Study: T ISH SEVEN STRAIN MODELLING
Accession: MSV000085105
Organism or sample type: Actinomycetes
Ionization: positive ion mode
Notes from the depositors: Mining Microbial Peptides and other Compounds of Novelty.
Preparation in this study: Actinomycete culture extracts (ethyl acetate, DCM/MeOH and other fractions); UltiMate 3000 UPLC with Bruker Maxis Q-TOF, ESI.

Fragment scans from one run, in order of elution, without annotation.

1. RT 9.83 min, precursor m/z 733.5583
m/z (Th) | abundance (%)
140.0678 | 3
142.9382 | 26
164.8989 | 3
164.9223 | 7
183.1411 | 2
239.2399 | 2
245.2087 | 4
273.1815 | 3
280.2232 | 3
280.2619 | 3
283.2209 | 3
283.2626 | 3
301.2002 | 3
307.2705 | 3
308.2661 | 2
313.2701 | 3
315.1834 | 2
321.2407 | 3
333.7722 | 3
337.9969 | 2
345.2271 | 3
353.7554 | 3
437.2433 | 2
450.4534 | 2
483.2695 | 3
587.5034 | 10
588.4971 | 4
588.5343 | 7
589.4986 | 5
590.4893 | 3
615.4904 | 3
617.5123 | 7
667.3170 | 3
731.5235 | 3
731.5642 | 3
733.5593 | 100

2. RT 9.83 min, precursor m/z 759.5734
m/z (Th) | abundance (%)
119.0867 | 4
142.9407 | 24
164.0379 | 5
164.9129 | 7
176.0691 | 6
199.0966 | 4
200.1308 | 4
257.0431 | 4
283.2286 | 7
283.2639 | 4
286.9516 | 5
293.1874 | 4
298.9727 | 7
307.2560 | 5
308.2713 | 4
309.2802 | 7
323.2537 | 6
324.2534 | 5
390.9821 | 4
402.7936 | 4
437.2318 | 5
559.4406 | 4
568.2840 | 4
615.4911 | 12
616.4850 | 4
617.5117 | 28
617.5618 | 8
619.5141 | 6
633.4517 | 4
635.5311 | 5
643.4778 | 4
698.5263 | 4
738.5276 | 5
739.5775 | 5
757.5508 | 9
759.5764 | 100

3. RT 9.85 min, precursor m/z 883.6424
m/z (Th) | abundance (%)
122.1038 | 14
147.1098 | 16
147.1294 | 16
184.8985 | 15
199.1547 | 13
203.0900 | 16
209.0132 | 13
227.1845 | 84
227.2061 | 44
228.2065 | 64
229.1926 | 26
242.1000 | 17
255.2053 | 12
267.1932 | 15
283.2692 | 45
303.2137 | 42
303.2440 | 100
304.2223 | 16
304.2488 | 35
307.2439 | 23
309.2506 | 52
309.2952 | 90
310.2860 | 80
311.2997 | 17
313.1681 | 13
325.2520 | 14
329.1914 | 12
358.9935 | 18
387.1414 | 14
395.0476 | 15
481.3616 | 13
626.3662 | 14
783.5535 | 13
813.5275 | 20
879.5981 | 14
881.5840 | 21

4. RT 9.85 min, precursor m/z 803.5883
m/z (Th) | abundance (%)
142.9347 | 16
142.9444 | 24
164.9101 | 18
164.9363 | 17
178.0638 | 18
195.0385 | 16
195.1242 | 17
227.1935 | 42
233.1631 | 20
261.2349 | 20
264.9620 | 16
281.2519 | 24
283.2752 | 55
294.1507 | 19
309.2856 | 27
310.2732 | 15
336.9424 | 17
363.2577 | 16
380.1525 | 15
401.3302 | 15
489.4480 | 17
592.4070 | 16
603.5244 | 28
615.4576 | 16
617.5092 | 17
634.5555 | 17
635.4733 | 43
635.5455 | 32
636.4717 | 32
636.5624 | 30
647.3397 | 16
661.5354 | 17
683.5394 | 18
800.6102 | 16
801.5339 | 100
801.6158 | 83

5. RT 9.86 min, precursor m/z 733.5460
m/z (Th) | abundance (%)
141.0952 | 17
142.9382 | 100
164.9171 | 11
166.8994 | 10
172.1243 | 18
186.8884 | 11
190.9061 | 13
198.0493 | 13
256.9877 | 10
262.9821 | 10
301.2077 | 10
303.1197 | 14
309.2792 | 11
310.2889 | 10
325.1885 | 10
325.2949 | 14
329.0070 | 15
346.2426 | 9
450.4727 | 17
455.2171 | 10
455.3448 | 12
480.2661 | 10
544.9616 | 11
549.3149 | 15
587.4628 | 17
587.5007 | 34
587.5287 | 28
588.5172 | 16
589.4354 | 15
589.5212 | 14
615.5111 | 11
617.5054 | 28
619.4238 | 10
635.5131 | 11
661.5278 | 9
731.5112 | 12

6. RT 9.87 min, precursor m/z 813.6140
m/z (Th) | abundance (%)
106.9670 | 1
142.9420 | 1
162.8961 | 1
164.0348 | 1
199.1638 | 2
200.1641 | 1
215.0725 | 1
227.1879 | 6
228.1962 | 4
229.1819 | 2
229.2026 | 2
263.8298 | 1
283.2639 | 4
284.2642 | 4
304.0684 | 1
307.2397 | 2
311.7974 | 1
312.9690 | 1
321.2168 | 1
323.2557 | 2
331.1764 | 1
372.9868 | 1
457.0027 | 1
468.3306 | 1
532.1028 | 1
587.0427 | 1
587.4761 | 1
613.3896 | 1
617.5110 | 1
631.4327 | 1
649.5630 | 1
744.9283 | 1
810.5497 | 1
811.6729 | 1
811.8340 | 1
813.6114 | 100

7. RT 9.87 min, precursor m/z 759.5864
m/z (Th) | abundance (%)
135.1258 | 5
142.9368 | 12
147.9967 | 4
171.0086 | 5
175.0152 | 4
181.0803 | 4
181.1039 | 5
187.1003 | 7
194.9870 | 7
217.0285 | 7
239.1093 | 6
249.2096 | 5
251.1070 | 5
251.1343 | 5
255.1136 | 5
263.0862 | 6
283.2464 | 5
302.1659 | 4
309.1694 | 5
315.1551 | 5
337.0676 | 4
377.2726 | 4
399.0034 | 5
460.9446 | 5
563.3985 | 4
615.4741 | 13
617.4732 | 14
617.5154 | 21
618.5137 | 10
619.5073 | 4
620.5217 | 5
635.5211 | 6
641.5294 | 5
696.3191 | 5
756.5617 | 9
757.5789 | 100

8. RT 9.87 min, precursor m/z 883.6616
m/z (Th) | abundance (%)
122.9246 | 22
189.1441 | 25
193.0843 | 20
195.0894 | 26
221.0786 | 23
223.1760 | 20
227.2021 | 48
228.2084 | 65
229.2054 | 22
246.1088 | 25
251.1326 | 27
262.2312 | 21
270.0549 | 32
283.2859 | 34
285.1811 | 39
303.2430 | 22
304.2191 | 30
307.2504 | 31
309.2796 | 63
310.2754 | 100
312.2636 | 21
325.2684 | 29
351.1662 | 24
387.1636 | 23
393.0307 | 22
419.2095 | 26
420.1460 | 25
443.1414 | 21
551.9494 | 20
576.4637 | 25
655.4579 | 28
659.5153 | 40
714.9679 | 31
817.0676 | 24
850.6360 | 35
881.6353 | 48

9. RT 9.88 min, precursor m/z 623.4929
m/z (Th) | abundance (%)
125.9876 | 6
168.0013 | 7
185.9423 | 8
203.9705 | 5
204.9645 | 7
206.9715 | 7
212.9172 | 9
243.9316 | 6
267.9431 | 8
269.9365 | 8
287.9366 | 8
289.9440 | 12
290.9125 | 11
309.9535 | 6
329.9530 | 8
331.9473 | 19
332.9489 | 5
333.9508 | 7
349.9616 | 5
351.9564 | 14
353.9470 | 8
391.9752 | 7
393.9676 | 27
395.9685 | 6
411.9764 | 5
413.9653 | 12
415.9744 | 14
416.9711 | 9
455.9805 | 29
457.9619 | 5
475.9888 | 32
477.9805 | 26
478.9904 | 7
540.0037 | 100
540.9918 | 13
558.0189 | 34

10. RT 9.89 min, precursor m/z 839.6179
m/z (Th) | abundance (%)
159.1171 | 1
173.1355 | 1
227.1994 | 6
228.2016 | 2
229.2061 | 1
283.2614 | 5
284.2576 | 1
303.2310 | 3
304.2339 | 1
309.2765 | 3
310.2793 | 3
311.2826 | 1
837.6841 | 1
839.6163 | 100

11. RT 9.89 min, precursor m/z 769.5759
m/z (Th) | abundance (%)
192.0074 | 1
226.8819 | 1
226.9559 | 1
227.1950 | 2
228.2064 | 1
229.2124 | 1
255.2529 | 1
283.2641 | 2
284.2648 | 2
285.2704 | 1
300.9300 | 1
309.2809 | 1
312.2971 | 1
347.1728 | 1
424.1226 | 1
603.4915 | 1
629.5012 | 1
634.5121 | 1
767.6045 | 1
769.5753 | 100

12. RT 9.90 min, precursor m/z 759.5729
m/z (Th) | abundance (%)
142.9353 | 3
158.9646 | 1
199.0132 | 2
227.2018 | 3
239.0837 | 2
264.2462 | 3
276.9726 | 2
283.2662 | 5
305.2516 | 2
309.2720 | 2
310.2835 | 2
317.2068 | 2
323.2517 | 2
325.2693 | 2
333.0748 | 2
339.2966 | 4
339.3463 | 2
351.1811 | 2
388.1785 | 2
399.1705 | 2
473.3157 | 2
587.4877 | 2
589.4546 | 2
615.4791 | 10
616.4847 | 2
617.5063 | 21
618.5042 | 8
636.5187 | 2
677.5367 | 2
691.9334 | 2
756.5565 | 2
757.4701 | 2
757.5732 | 49
759.5717 | 100
